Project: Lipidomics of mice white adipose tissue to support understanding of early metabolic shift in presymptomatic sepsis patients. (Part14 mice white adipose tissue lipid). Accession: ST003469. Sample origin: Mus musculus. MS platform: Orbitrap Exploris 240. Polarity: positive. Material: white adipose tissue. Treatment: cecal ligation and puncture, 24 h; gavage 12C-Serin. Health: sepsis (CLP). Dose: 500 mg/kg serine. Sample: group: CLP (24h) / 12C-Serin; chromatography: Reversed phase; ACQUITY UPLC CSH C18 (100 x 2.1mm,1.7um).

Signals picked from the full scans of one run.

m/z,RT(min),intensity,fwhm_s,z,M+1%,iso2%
651.438,8.04,2.6e5,5,-,-,-
496.420,8.04,2.3e5,3,-,-,-
703.216,8.05,3.1e5,5,-,-,-
274.274,8.05,2.5e5,29,-,-,-
555.176,8.05,2.5e5,15,-,-,-
817.212,8.06,6.3e5,8,-,-,-
848.515,8.06,2.1e5,14,-,-,-
470.368,8.06,2.1e5,5,-,-,-
890.234,8.07,1.2e6,8,-,-,-
889.231,8.07,1.2e6,9,-,-,-
950.197,8.07,4.9e5,8,-,-,-
670.242,8.07,3.4e5,16,-,-,-
926.425,8.08,5.3e5,5,-,-,-
231.071,8.08,4.4e5,7,-,-,-
225.043,8.08,4.2e5,10,-,-,-
793.592,8.08,3.8e5,8,-,-,-
231.064,8.08,3.5e5,5,-,-,-
438.379,8.08,3.0e5,8,-,-,-
512.416,8.08,3.0e5,12,-,-,-
304.300,8.08,2.9e5,24,-,-,-
268.978,8.09,8.4e5,6,-,-,-
939.287,8.09,6.1e5,9,-,-,-
1024.340,8.09,5.1e5,9,-,-,-
704.212,8.09,4.4e5,10,-,-,-
818.213,8.09,3.8e5,6,-,-,-
300.062,8.09,2.4e5,11,-,-,-
355.070,8.10,1.4e6,8,1,25,-
203.086,8.10,1.2e6,9,-,-,-
891.231,8.10,9.6e5,9,1,88,66
815.214,8.10,8.9e5,9,1,76,-
925.115,8.10,6.1e5,7,1,84,-
834.224,8.10,4.9e5,10,-,-,-
231.321,8.10,3.8e5,8,-,-,-
372.102,8.10,3.7e5,8,-,-,-
231.570,8.10,3.7e5,8,-,-,-
907.316,8.10,3.2e5,5,-,-,-
519.139,8.10,3.0e5,10,-,-,-
308.026,8.10,2.8e5,8,-,-,-
925.392,8.11,1.8e6,8,1,88,47
743.174,8.11,1.4e6,7,1,67,64
